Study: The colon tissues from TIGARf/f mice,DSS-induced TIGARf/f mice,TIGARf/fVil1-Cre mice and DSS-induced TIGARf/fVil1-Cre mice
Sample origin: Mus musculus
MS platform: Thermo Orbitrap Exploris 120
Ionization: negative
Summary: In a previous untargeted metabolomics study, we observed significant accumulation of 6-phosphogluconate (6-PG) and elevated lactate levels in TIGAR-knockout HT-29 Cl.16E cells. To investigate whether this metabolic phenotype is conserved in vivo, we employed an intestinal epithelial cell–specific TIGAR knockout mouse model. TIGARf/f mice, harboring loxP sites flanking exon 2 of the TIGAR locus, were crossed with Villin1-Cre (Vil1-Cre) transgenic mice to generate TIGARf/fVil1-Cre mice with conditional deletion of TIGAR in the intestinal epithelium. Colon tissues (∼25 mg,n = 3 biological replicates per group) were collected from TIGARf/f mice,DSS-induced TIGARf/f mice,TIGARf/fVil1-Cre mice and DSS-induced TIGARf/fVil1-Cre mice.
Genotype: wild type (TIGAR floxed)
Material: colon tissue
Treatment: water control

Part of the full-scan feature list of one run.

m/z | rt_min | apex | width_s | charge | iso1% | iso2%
434.237 | 1.34 | 8.2e5 | 1 | 1 | 25 | -
183.139 | 1.34 | 7.0e5 | 2 | - | - | -
923.507 | 1.34 | 4.8e5 | 3 | 1 | 56 | -
709.481 | 1.34 | 4.5e5 | 2 | 1 | 43 | -
241.145 | 1.34 | 3.4e5 | 5 | - | - | -
951.534 | 1.34 | 3.2e5 | 3 | 1 | 45 | -
340.202 | 1.34 | 3.1e5 | 14 | - | - | -
242.101 | 1.34 | 2.5e5 | 1 | - | - | -
255.100 | 1.34 | 1.9e5 | 1 | - | - | -
355.158 | 1.34 | 1.3e5 | 1 | - | - | -
418.299 | 1.35 | 4.7e5 | 1 | - | - | -
285.244 | 1.35 | 3.2e5 | 2 | - | - | -
321.130 | 1.35 | 2.7e5 | 2 | - | - | -
315.112 | 1.35 | 2.5e5 | 1 | - | - | -
403.132 | 1.35 | 2.2e5 | 2 | - | - | -
711.495 | 1.35 | 2.2e5 | 1 | - | - | -
333.085 | 1.35 | 1.9e5 | 1 | - | - | -
438.268 | 1.35 | 1.4e5 | 1 | - | - | -
267.197 | 1.35 | 1.3e5 | 2 | - | - | -
857.531 | 1.35 | 1.2e5 | 2 | - | - | -
93.009 | 1.35 | 1.2e5 | 9 | - | - | -
839.486 | 1.35 | 7.5e5 | 2 | 1 | 53 | -
927.534 | 1.35 | 3.5e5 | 2 | 1 | 42 | -
96.392 | 1.35 | 2.9e5 | 3 | - | - | -
416.284 | 1.35 | 2.3e5 | 1 | - | - | -
928.491 | 1.35 | 1.4e5 | 2 | - | - | -
1007.520 | 1.35 | 1.3e5 | 2 | - | - | -
925.520 | 1.36 | 7.3e5 | 2 | 1 | 48 | -
178.051 | 1.36 | 5.8e5 | 7 | - | - | -
93.725 | 1.36 | 5.6e5 | 2 | - | - | -
412.253 | 1.36 | 4.1e5 | 1 | - | - | -
93.501 | 1.36 | 3.7e5 | 3 | - | - | -
685.481 | 1.36 | 3.1e5 | 1 | - | - | -
255.196 | 1.36 | 2.8e5 | 4 | - | - | -
93.837 | 1.36 | 2.7e5 | 2 | - | - | -
234.041 | 1.36 | 2.4e5 | 3 | - | - | -
829.502 | 1.36 | 2.4e5 | 2 | - | - | -
442.292 | 1.36 | 2.3e5 | 4 | - | - | -
93.613 | 1.36 | 2.2e5 | 2 | - | - | -
209.990 | 1.36 | 2.2e5 | 1 | - | - | -
93.949 | 1.36 | 1.9e5 | 2 | - | - | -
414.268 | 1.36 | 1.8e5 | 1 | - | - | -
687.495 | 1.36 | 1.6e5 | 1 | - | - | -
161.914 | 1.36 | 1.6e5 | 8 | - | - | -
96.616 | 1.36 | 1.6e5 | 2 | - | - | -
827.487 | 1.36 | 1.1e5 | 1 | - | - | -
899.505 | 1.36 | 9.6e5 | 2 | 1 | 53 | -
90.834 | 1.36 | 8.5e5 | 2 | - | - | -
91.058 | 1.36 | 8.1e5 | 2 | - | - | -
203.087 | 1.36 | 4.8e5 | 3 | - | - | -
90.946 | 1.36 | 4.1e5 | 2 | - | - | -
805.502 | 1.36 | 4.0e5 | 1 | 1 | 36 | -
91.170 | 1.36 | 3.9e5 | 2 | - | - | -
241.181 | 1.36 | 3.8e5 | 5 | - | - | -
235.170 | 1.36 | 3.1e5 | 1 | - | - | -
831.517 | 1.36 | 3.1e5 | 2 | 1 | 56 | -
833.533 | 1.36 | 2.9e5 | 2 | 1 | 59 | -
353.230 | 1.36 | 2.9e5 | 3 | - | - | -
160.041 | 1.36 | 2.6e5 | 2 | - | - | -
252.124 | 1.36 | 2.3e5 | 1 | - | - | -
276.051 | 1.36 | 2.1e5 | 3 | - | - | -
904.493 | 1.36 | 2.1e5 | 2 | 1 | 53 | -
417.322 | 1.36 | 2.0e5 | 13 | - | - | -
983.524 | 1.36 | 1.9e5 | 1 | - | - | -
499.358 | 1.36 | 1.9e5 | 5 | - | - | -
514.350 | 1.36 | 1.4e5 | 3 | - | - | -
353.199 | 1.36 | 1.4e5 | 13 | - | - | -
767.522 | 1.37 | 9.8e5 | 4 | - | - | -
112.986 | 1.37 | 8.5e5 | 3 | - | - | -
134.895 | 1.37 | 7.7e5 | 4 | - | - | -
88.168 | 1.37 | 4.0e5 | 2 | - | - | -
267.124 | 1.37 | 4.0e5 | 3 | - | - | -
566.442 | 1.37 | 3.7e5 | 1 | - | - | -
461.376 | 1.37 | 3.4e5 | 2 | - | - | -
91.282 | 1.37 | 2.4e5 | 1 | - | - | -
902.477 | 1.37 | 2.2e5 | 2 | 1 | 55 | -
88.279 | 1.37 | 1.8e5 | 1 | - | - | -
87.944 | 1.37 | 1.7e5 | 1 | - | - | -
486.319 | 1.37 | 1.6e5 | 3 | - | - | -
476.278 | 1.37 | 1.6e5 | 1 | - | - | -
917.494 | 1.37 | 1.5e5 | 1 | - | - | -
160.991 | 1.37 | 1.5e5 | 1 | - | - | -
114.949 | 1.37 | 1.4e5 | 14 | - | - | -
88.503 | 1.37 | 1.4e5 | 1 | - | - | -
763.492 | 1.37 | 1.3e5 | 5 | - | - | -
159.939 | 1.37 | 1.3e5 | 12 | - | - | -
897.489 | 1.37 | 1.2e5 | 2 | - | - | -
744.526 | 1.37 | 9.1e5 | 4 | - | - | -
386.237 | 1.37 | 8.6e5 | 1 | 1 | 26 | -
235.137 | 1.37 | 7.7e5 | 1 | - | - | -
557.457 | 1.37 | 5.7e5 | 2 | 1 | 40 | -
875.504 | 1.37 | 4.4e5 | 2 | 1 | 62 | -
176.035 | 1.37 | 4.2e5 | 2 | - | - | -
877.519 | 1.37 | 4.1e5 | 2 | 1 | 51 | -
505.207 | 1.37 | 3.9e5 | 3 | - | - | -
169.123 | 1.37 | 3.4e5 | 3 | - | - | -
88.392 | 1.37 | 2.9e5 | 2 | - | - | -
879.535 | 1.37 | 2.2e5 | 2 | - | - | -
781.502 | 1.37 | 1.9e5 | 2 | - | - | -
151.040 | 1.37 | 1.9e5 | 2 | - | - | -
260.056 | 1.37 | 1.7e5 | 2 | - | - | -
508.182 | 1.37 | 1.7e5 | 1 | - | - | -
379.247 | 1.37 | 1.7e5 | 5 | - | - | -
803.536 | 1.37 | 1.7e5 | 2 | - | - | -
155.108 | 1.37 | 1.5e5 | 3 | - | - | -
488.192 | 1.37 | 1.4e5 | 2 | - | - | -
112.015 | 1.37 | 1.1e5 | 20 | - | - | -
538.411 | 1.37 | 6.5e5 | 1 | 1 | 36 | -
188.039 | 1.37 | 4.2e5 | 1 | - | - | -
851.505 | 1.37 | 4.2e5 | 1 | 1 | 46 | -
227.165 | 1.37 | 4.1e5 | 4 | - | - | -
559.473 | 1.37 | 4.0e5 | 2 | 1 | 45 | -
447.361 | 1.37 | 3.0e5 | 2 | - | - | -
853.519 | 1.37 | 3.0e5 | 1 | 1 | 41 | -
360.221 | 1.37 | 2.4e5 | 1 | - | - | -
248.166 | 1.37 | 2.4e5 | 1 | - | - | -
85.501 | 1.37 | 2.3e5 | 1 | - | - | -
251.128 | 1.37 | 2.1e5 | 4 | - | - | -
85.725 | 1.37 | 2.0e5 | 1 | - | - | -
295.155 | 1.37 | 1.4e5 | 2 | - | - | -
441.301 | 1.37 | 1.3e5 | 13 | - | - | -
165.030 | 1.37 | 1.2e5 | 3 | - | - | -
85.612 | 1.37 | 1.2e5 | 1 | - | - | -
381.337 | 1.38 | 9.8e5 | 1 | 1 | 25 | -
745.498 | 1.38 | 8.6e5 | 1 | 1 | 45 | -
213.150 | 1.38 | 8.6e5 | 2 | - | - | -
93.035 | 1.38 | 7.4e5 | 1 | - | - | -
225.111 | 1.38 | 7.4e5 | 1 | - | - | -
743.486 | 1.38 | 6.9e5 | 2 | 1 | 47 | -
333.207 | 1.38 | 6.0e5 | 2 | - | - | -
361.199 | 1.38 | 4.3e5 | 1 | - | - | -
715.491 | 1.38 | 3.8e5 | 4 | 1 | 57 | -
253.108 | 1.38 | 3.8e5 | 2 | - | - | -
179.035 | 1.38 | 3.7e5 | 11 | - | - | -
488.341 | 1.38 | 2.8e5 | 1 | - | - | -
199.134 | 1.38 | 2.7e5 | 3 | - | - | -
283.228 | 1.38 | 2.3e5 | 1 | - | - | -
301.047 | 1.38 | 2.2e5 | 1 | - | - | -
239.165 | 1.38 | 1.3e5 | 2 | - | - | -
567.367 | 1.38 | 9.8e5 | 1 | - | - | -
225.008 | 1.38 | 9.2e5 | 1 | - | - | -
273.134 | 1.38 | 5.3e5 | 1 | - | - | -
203.082 | 1.38 | 4.0e5 | 2 | - | - | -
462.326 | 1.38 | 3.6e5 | 1 | - | - | -
351.215 | 1.38 | 2.6e5 | 2 | - | - | -
206.086 | 1.38 | 2.5e5 | 1 | - | - | -
739.491 | 1.38 | 2.5e5 | 4 | - | - | -
709.502 | 1.38 | 2.3e5 | 1 | - | - | -
119.976 | 1.38 | 1.8e5 | 3 | - | - | -
243.160 | 1.38 | 1.6e5 | 2 | - | - | -
713.475 | 1.38 | 1.6e5 | 3 | - | - | -
245.057 | 1.38 | 1.5e5 | 6 | - | - | -
315.197 | 1.38 | 1.5e5 | 3 | - | - | -
741.507 | 1.39 | 8.2e5 | 4 | 1 | 52 | -
518.323 | 1.39 | 5.3e5 | 1 | - | - | -
355.321 | 1.39 | 4.9e5 | 1 | - | - | -
597.351 | 1.39 | 4.7e5 | 1 | 1 | 23 | -
185.118 | 1.39 | 3.3e5 | 2 | - | - | -
233.155 | 1.39 | 3.3e5 | 3 | - | - | -
311.223 | 1.39 | 2.9e5 | 2 | - | - | -
531.322 | 1.39 | 2.5e5 | 1 | - | - | -
802.538 | 1.39 | 2.4e5 | 1 | - | - | -
397.222 | 1.39 | 2.0e5 | 38 | - | - | -
267.197 | 1.39 | 1.8e5 | 2 | - | - | -
251.165 | 1.39 | 1.7e5 | 2 | - | - | -
283.191 | 1.39 | 1.7e5 | 3 | - | - | -
481.163 | 1.39 | 1.5e5 | 3 | - | - | -
259.987 | 1.39 | 1.5e5 | 2 | - | - | -
790.509 | 1.39 | 9.7e5 | 4 | - | - | -
766.509 | 1.39 | 9.5e5 | 4 | - | - | -
774.505 | 1.39 | 8.6e5 | 1 | 1 | 55 | -
792.520 | 1.39 | 8.4e5 | 1 | - | - | -
778.539 | 1.39 | 6.3e5 | 1 | - | - | -
768.526 | 1.39 | 5.8e5 | 4 | - | - | -
327.290 | 1.39 | 5.5e5 | 1 | - | - | -
321.244 | 1.39 | 5.4e5 | 1 | - | - | -
780.517 | 1.39 | 5.0e5 | 1 | - | - | -
311.151 | 1.39 | 4.7e5 | 1 | - | - | -
804.517 | 1.39 | 4.6e5 | 2 | - | - | -
153.982 | 1.39 | 4.0e5 | 3 | - | - | -
896.529 | 1.39 | 4.0e5 | 2 | - | - | -
728.525 | 1.39 | 4.0e5 | 1 | - | - | -
782.536 | 1.39 | 3.4e5 | 1 | - | - | -
745.530 | 1.39 | 3.3e5 | 2 | - | - | -
225.150 | 1.39 | 3.2e5 | 3 | - | - | -
99.009 | 1.39 | 3.1e5 | 2 | - | - | -
347.259 | 1.39 | 2.8e5 | 1 | - | - | -
299.142 | 1.39 | 2.8e5 | 1 | - | - | -
321.210 | 1.39 | 2.7e5 | 1 | - | - | -
353.306 | 1.39 | 2.5e5 | 2 | - | - | -
80.965 | 1.39 | 2.5e5 | 3 | - | - | -
754.538 | 1.39 | 2.4e5 | 1 | - | - | -
806.534 | 1.39 | 2.3e5 | 1 | - | - | -
257.212 | 1.39 | 2.2e5 | 2 | - | - | -
373.259 | 1.39 | 2.1e5 | 1 | - | - | -
325.275 | 1.39 | 2.0e5 | 1 | - | - | -
191.108 | 1.39 | 2.0e5 | 2 | - | - | -
898.542 | 1.39 | 1.9e5 | 1 | - | - | -
210.158 | 1.39 | 1.8e5 | 5 | - | - | -
391.173 | 1.39 | 1.5e5 | 1 | - | - | -
